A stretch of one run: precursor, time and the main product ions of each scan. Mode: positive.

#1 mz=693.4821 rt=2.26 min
    377.188(102)
    573.255(53)
    573.268(158)
    573.415(999)
    633.179(61)
    633.419(257)
    633.446(264)
    633.471(55)
    649.444(42)

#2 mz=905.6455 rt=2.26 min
    649.400(155)
    845.617(999)
    905.634(31)

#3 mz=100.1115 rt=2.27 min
    53.043(40)
    55.057(999)
    83.088(828)
    100.114(831)

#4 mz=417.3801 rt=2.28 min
    59.063(9)
    88.109(6)
    88.117(22)
    89.118(17)
    295.196(46)
    296.188(20)
    296.208(41)
    297.199(183)
    298.291(20)
    335.134(43)
    357.089(33)
    357.228(150)
    357.259(45)
    417.383(999)

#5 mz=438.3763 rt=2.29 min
    88.118(104)
    100.112(111)
    239.154(57)
    378.199(999)
    421.346(303)
    421.364(76)

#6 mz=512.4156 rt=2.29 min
    86.096(65)
    89.061(66)
    133.090(40)
    177.109(209)
    184.072(117)
    221.143(26)
    327.211(435)
    453.165(37)
    512.422(999)

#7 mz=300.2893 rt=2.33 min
    62.062(72)
    88.124(69)
    89.062(104)
    133.089(127)
    177.112(232)
    180.981(185)
    195.991(26)
    283.171(467)
    283.188(77)
    300.287(999)

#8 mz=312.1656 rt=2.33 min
    57.074(41)
    73.030(121)
    93.073(13)
    121.065(30)
    127.086(61)
    133.086(140)
    177.108(54)
    183.101(302)
    195.128(19)
    239.149(380)
    239.169(21)
    267.142(390)
    295.174(104)
    312.166(999)

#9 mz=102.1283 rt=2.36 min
    58.068(12)
    60.047(256)
    60.084(224)
    74.102(9)
    102.130(999)

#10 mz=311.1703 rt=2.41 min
    88.112(380)
    102.967(123)
    311.167(999)

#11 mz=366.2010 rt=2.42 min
    88.112(481)
    201.057(63)
    279.081(199)
    279.095(999)
    306.233(78)

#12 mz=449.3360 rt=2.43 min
    59.059(18)
    59.066(37)
    257.000(76)
    329.213(43)
    376.320(138)
    389.261(187)
    449.341(999)

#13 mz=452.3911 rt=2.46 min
    239.149(172)
    309.164(117)
    332.002(81)
    365.225(42)
    392.039(132)
    392.166(88)
    435.370(324)
    452.391(999)

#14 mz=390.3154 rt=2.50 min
    88.111(464)
    123.115(157)
    239.049(146)
    307.186(660)
    319.310(168)
    330.048(85)
    355.063(887)
    390.312(999)

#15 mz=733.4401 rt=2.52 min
    59.062(32)
    177.110(14)
    547.333(16)
    615.177(61)
    615.193(46)
    616.175(148)
    673.315(9)
    733.436(999)

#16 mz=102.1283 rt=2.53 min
    58.069(13)
    60.047(288)
    60.084(197)
    74.101(9)
    102.129(999)

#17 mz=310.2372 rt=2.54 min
    84.082(50)
    88.114(165)
    101.058(82)
    117.017(88)
    293.121(139)
    293.180(179)
    293.197(46)
    310.241(999)

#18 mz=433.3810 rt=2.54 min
    123.112(49)
    360.289(253)
    433.383(999)

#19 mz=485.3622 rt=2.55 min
    327.227(47)
    485.355(999)

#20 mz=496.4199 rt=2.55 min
    89.062(192)
    133.089(230)
    283.175(79)
    479.392(999)

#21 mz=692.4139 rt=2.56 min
    119.088(98)
    133.066(35)
    267.144(39)
    279.127(40)
    295.120(41)
    545.246(237)
    563.274(168)
    632.148(45)
    632.182(134)
    675.390(999)
    692.419(666)

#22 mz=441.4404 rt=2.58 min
    321.212(999)
    381.139(32)
    381.245(217)
    441.437(210)

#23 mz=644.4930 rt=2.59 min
    133.081(20)
    459.275(145)
    459.292(83)
    584.286(23)
    644.495(999)

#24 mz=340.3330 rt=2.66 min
    57.071(227)
    59.063(457)
    73.031(52)
    98.973(37)
    102.130(127)
    133.080(130)
    158.999(32)
    159.037(32)
    160.042(32)
    165.097(97)
    211.097(999)
    323.185(90)
    340.330(462)

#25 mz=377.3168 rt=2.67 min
    98.974(51)
    149.021(33)
    256.963(999)
    274.971(47)
    316.985(31)
    317.021(78)
    317.035(68)
    347.156(44)
    362.189(121)
    377.315(115)

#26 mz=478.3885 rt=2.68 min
    88.113(566)
    235.935(28)
    346.307(84)
    395.193(36)
    418.072(19)
    418.176(56)
    478.383(999)

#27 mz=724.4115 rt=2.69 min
    88.110(23)
    88.114(100)
    724.406(999)

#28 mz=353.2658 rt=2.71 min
    84.082(49)
    353.264(999)

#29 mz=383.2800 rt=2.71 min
    130.929(55)
    130.937(387)
    172.971(191)
    174.928(384)
    216.982(142)
    278.961(81)
    322.996(999)
    339.004(757)

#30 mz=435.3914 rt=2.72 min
    123.111(51)
    256.969(50)
    362.303(162)
    372.927(30)
    435.394(999)

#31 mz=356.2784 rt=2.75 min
    57.073(133)
    73.030(302)
    89.062(212)
    117.015(39)
    121.063(74)
    121.069(111)
    133.087(282)
    165.088(107)
    177.118(232)
    205.106(68)
    227.126(999)
    235.895(73)
    251.899(38)
    283.162(67)
    283.178(394)
    311.162(199)
    311.181(231)
    339.170(62)
    339.256(154)

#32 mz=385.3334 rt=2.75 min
    59.063(386)
    73.026(40)
    73.031(170)
    88.117(111)
    121.064(63)
    123.116(79)
    123.123(74)
    133.103(49)
    165.085(73)
    227.128(314)
    228.133(272)
    255.123(337)
    256.125(591)
    265.038(46)
    280.986(87)
    289.929(161)
    289.946(73)
    322.998(51)
    324.984(299)
    348.784(106)
    368.252(82)
    385.333(999)

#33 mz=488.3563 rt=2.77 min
    73.032(38)
    177.114(59)
    271.169(293)
    359.201(169)
    471.329(999)

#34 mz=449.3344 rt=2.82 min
    59.062(176)
    88.114(61)
    180.977(25)
    344.955(104)
    387.036(37)
    388.989(74)
    389.018(37)
    389.064(74)
    449.335(999)

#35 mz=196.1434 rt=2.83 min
    71.944(194)
    73.030(163)
    73.038(49)
    112.051(544)
    113.953(457)
    151.094(351)
    154.100(283)
    154.976(829)
    179.093(535)
    196.145(999)

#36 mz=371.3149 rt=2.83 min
    59.064(831)
    73.032(226)
    88.109(435)
    100.111(265)
    241.177(411)
    289.129(338)
    292.878(378)
    355.062(125)
    371.319(999)

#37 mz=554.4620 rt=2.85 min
    57.072(9)
    71.089(14)
    89.059(50)
    133.090(43)
    177.109(21)
    207.028(47)
    221.141(12)
    223.057(52)
    223.067(34)
    265.029(27)
    266.997(67)
    281.050(60)
    283.158(24)
    299.291(17)
    327.197(51)
    341.016(53)
    343.322(13)
    355.068(250)
    371.100(277)
    537.146(45)
    537.432(282)
    554.463(999)

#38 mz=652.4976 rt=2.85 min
    309.276(599)
    635.473(165)
    652.497(999)

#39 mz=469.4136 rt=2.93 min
    59.064(295)
    88.115(755)
    283.172(647)
    409.231(333)
    409.276(999)
    410.254(333)

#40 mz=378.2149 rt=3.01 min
    59.068(43)
    88.113(52)
    123.116(211)
    182.091(38)
    214.955(41)
    240.897(390)
    256.966(999)
    257.968(874)
    279.089(606)
    300.174(145)
    300.916(145)
    318.026(597)

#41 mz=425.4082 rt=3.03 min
    55.056(112)
    59.063(106)
    88.116(93)
    100.112(791)
    102.134(60)
    155.076(49)
    238.156(61)
    239.150(122)
    240.151(92)
    323.224(414)
    324.237(403)
    326.300(999)
    327.294(71)
    338.194(254)
    365.151(113)
    365.255(76)
    367.208(76)
    367.288(63)
    381.237(39)
    407.250(372)

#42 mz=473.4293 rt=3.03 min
    57.072(63)
    88.113(999)
    315.173(214)
    315.195(99)
    316.176(263)
    329.242(101)
    344.178(103)
    413.224(169)
    413.256(564)
    413.275(856)
    428.304(172)
    473.429(916)

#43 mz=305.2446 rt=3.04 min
    305.096(161)
    305.143(69)
    305.168(485)
    305.246(999)
    305.301(46)

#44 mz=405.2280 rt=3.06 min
    405.164(220)
    405.183(147)
    405.225(750)
    405.259(999)
    405.292(79)
    405.318(23)

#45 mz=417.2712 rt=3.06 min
    89.116(33)
    417.269(999)

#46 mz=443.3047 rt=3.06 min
    309.209(155)
    323.225(999)
    383.245(124)
    383.262(60)
    383.282(57)

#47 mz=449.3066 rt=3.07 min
    59.061(94)
    315.214(108)
    367.279(999)
    389.242(201)
    389.262(100)
    405.262(164)

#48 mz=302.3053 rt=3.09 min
    88.115(59)
    285.274(53)
    302.305(999)

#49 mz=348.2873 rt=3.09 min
    80.980(43)
    98.983(497)
    113.060(266)
    129.058(54)
    176.988(373)
    210.951(104)
    252.983(114)
    253.010(227)
    330.999(999)

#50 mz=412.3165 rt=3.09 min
    89.064(75)
    100.112(43)
    107.079(55)
    275.259(437)
    351.314(249)
    352.316(999)
    395.285(212)

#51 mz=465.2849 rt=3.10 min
    405.221(999)
    430.288(77)
    465.281(240)

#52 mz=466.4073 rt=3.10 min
    71.089(99)
    109.106(37)
    133.086(95)
    151.101(43)
    221.142(87)
    239.149(145)
    299.293(41)
    323.211(84)
    370.293(90)
    406.233(274)
    406.249(118)
    413.255(72)
    431.261(999)
    449.272(354)
    449.384(991)
    466.414(733)

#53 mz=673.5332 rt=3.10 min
    329.242(999)
    367.284(193)
    389.258(76)
    613.504(40)
    673.535(831)

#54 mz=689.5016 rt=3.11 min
    345.160(53)
    345.213(233)
    383.251(44)
    405.233(63)
    629.446(69)
    629.481(999)
    629.507(100)
    689.501(624)

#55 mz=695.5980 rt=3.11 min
    351.308(999)
    580.535(101)
    695.600(350)

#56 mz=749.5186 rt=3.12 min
    367.282(69)
    391.227(28)
    405.161(35)
    405.235(35)
    443.253(46)
    465.250(167)
    615.447(36)
    615.469(154)
    629.480(344)
    647.486(29)
    689.441(23)
    689.495(741)
    707.499(51)
    749.518(999)

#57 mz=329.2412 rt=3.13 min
    80.977(35)
    89.061(17)
    98.986(400)
    99.012(18)
    100.988(18)
    174.991(192)
    176.986(138)
    251.001(70)
    252.995(306)
    284.180(60)
    312.162(31)
    312.188(42)
    329.243(999)

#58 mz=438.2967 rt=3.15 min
    113.000(147)
    169.025(676)
    421.270(999)
    438.297(292)

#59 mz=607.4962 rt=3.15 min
    323.223(999)
    487.125(45)
    607.494(908)

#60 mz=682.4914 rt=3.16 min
    322.153(9)
    324.184(153)
    327.288(68)
    338.198(134)
    339.198(6)
    398.203(9)
    398.222(8)
    430.248(64)
    608.446(12)
    608.472(43)
    622.479(12)
    664.488(178)
    682.495(999)

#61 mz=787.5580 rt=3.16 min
    309.211(279)
    383.248(77)
    401.260(62)
    443.263(999)
    635.489(76)
    653.516(50)
    667.525(30)
    727.535(353)
    787.556(875)

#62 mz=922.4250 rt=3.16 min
    521.127(29)
    594.167(196)
    638.157(811)
    656.169(90)
    732.037(62)
    922.426(999)

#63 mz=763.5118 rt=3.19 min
    309.208(223)
    365.237(23)
    383.250(62)
    401.258(102)
    419.225(70)
    475.290(18)
    616.174(99)
    616.415(20)
    629.441(20)
    635.492(141)
    653.501(165)
    690.463(80)
    703.470(17)
    727.532(304)
    761.062(18)
    763.511(999)

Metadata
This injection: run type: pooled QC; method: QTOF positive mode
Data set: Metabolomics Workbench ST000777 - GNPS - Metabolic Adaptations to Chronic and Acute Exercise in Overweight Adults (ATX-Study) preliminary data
